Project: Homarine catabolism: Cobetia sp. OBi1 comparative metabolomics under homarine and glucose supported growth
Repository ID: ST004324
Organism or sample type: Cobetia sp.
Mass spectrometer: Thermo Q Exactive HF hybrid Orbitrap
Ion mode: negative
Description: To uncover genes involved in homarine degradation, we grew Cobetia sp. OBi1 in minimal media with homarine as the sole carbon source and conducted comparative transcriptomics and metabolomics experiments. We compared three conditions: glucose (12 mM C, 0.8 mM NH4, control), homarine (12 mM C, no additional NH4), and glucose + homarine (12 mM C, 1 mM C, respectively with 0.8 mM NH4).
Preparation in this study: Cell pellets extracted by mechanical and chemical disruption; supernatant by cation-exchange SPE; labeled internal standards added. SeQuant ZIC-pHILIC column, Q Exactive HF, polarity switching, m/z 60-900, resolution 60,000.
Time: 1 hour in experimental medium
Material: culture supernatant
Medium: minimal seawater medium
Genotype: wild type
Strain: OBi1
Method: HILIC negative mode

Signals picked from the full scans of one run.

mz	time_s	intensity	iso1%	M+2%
91.021	133	3.3e6	-	-
137.076	133	2.7e6	9	-
159.102	133	1.4e6	8	-
143.071	133	6.5e5	-	-
167.997	133	6.3e5	-	-
121.029	134	5.5e6	7	-
228.034	134	3.5e6	8	-
121.075	134	1.7e6	-	-
312.171	134	1.7e6	34	-
243.160	134	1.0e6	-	-
117.055	134	9.7e5	-	-
167.087	134	7.7e5	-	-
136.070	134	7.7e5	-	-
186.113	135	2.3e6	-	-
201.022	135	1.9e6	-	-
129.055	135	1.5e6	-	-
204.034	135	6.8e5	21	-
205.042	135	5.6e5	-	-
209.999	136	1.4e6	22	-
131.070	136	1.2e6	4	-
87.044	136	1.2e6	-	-
229.018	137	6.1e5	-	-
80.964	139	1.2e6	-	-
237.092	142	9.9e6	9	1
166.054	142	1.7e6	-	-
61.987	147	4.2e6	-	-
139.965	147	3.6e6	-	-
80.964	147	1.4e6	-	-
106.040	148	7.7e6	5	-
109.040	148	1.4e6	-	-
82.040	148	1.1e6	-	-
92.024	148	6.9e5	-	-
83.024	149	1.9e6	-	-
107.035	149	1.6e6	-	-
91.029	149	1.0e6	-	-
65.013	149	8.7e5	-	-
96.976	151	6.8e5	-	-
200.002	153	1.5e6	8	-
172.957	153	1.1e6	-	-
61.987	153	4.1e6	-	-
106.040	157	1.2e7	5	-
83.024	157	2.6e6	-	-
107.035	157	2.4e6	-	-
91.029	157	1.8e6	-	-
109.040	157	1.7e6	-	-
65.013	157	1.6e6	-	-
82.040	157	1.5e6	-	-
92.024	157	1.4e6	-	-
132.056	157	1.3e6	-	-
145.051	157	1.2e6	-	-
120.056	157	8.7e5	-	-
68.013	157	7.6e5	-	-
130.040	157	7.0e5	-	-
136.051	157	6.8e5	-	-
131.035	157	6.7e5	-	-
82.029	157	6.4e5	-	-
123.056	157	6.1e5	-	-
121.051	157	6.1e5	-	-
133.051	157	6.0e5	-	-
105.045	157	5.9e5	-	-
81.045	157	5.8e5	-	-
134.035	157	5.7e5	-	-
96.976	158	6.8e5	-	-
137.940	160	7.4e5	-	-
80.964	162	1.1e6	-	-
61.987	163	4.7e6	-	-
214.080	163	5.9e5	-	-
136.991	165	1.3e6	-	-
137.940	165	8.8e5	-	-
83.024	166	2.0e6	-	-
96.976	168	7.6e5	-	-
76.969	169	2.3e6	-	-
106.040	173	8.6e6	-	-
109.040	173	1.5e6	-	-
82.040	173	1.1e6	-	-
91.029	173	1.0e6	-	-
65.013	173	9.1e5	-	-
92.024	173	7.1e5	-	-
61.987	174	4.9e6	-	-
215.002	176	7.4e5	-	-
106.040	179	1.2e7	6	-
107.035	179	1.9e6	-	-
109.040	179	1.5e6	-	-
132.056	179	1.3e6	-	-
91.029	179	1.3e6	-	-
145.051	179	8.0e5	-	-
120.056	179	7.7e5	-	-
92.024	179	7.6e5	-	-
130.040	179	6.9e5	-	-
105.045	179	6.7e5	-	-
121.051	179	6.0e5	-	-
133.051	179	5.7e5	-	-
227.997	182	2.3e7	8	5
129.060	182	6.1e6	7	-
61.987	182	4.1e6	-	-
283.265	186	2.2e6	-	-
106.040	188	2.3e7	5	-
107.035	188	3.1e6	-	-
109.040	188	3.1e6	-	-
83.024	188	3.0e6	-	-
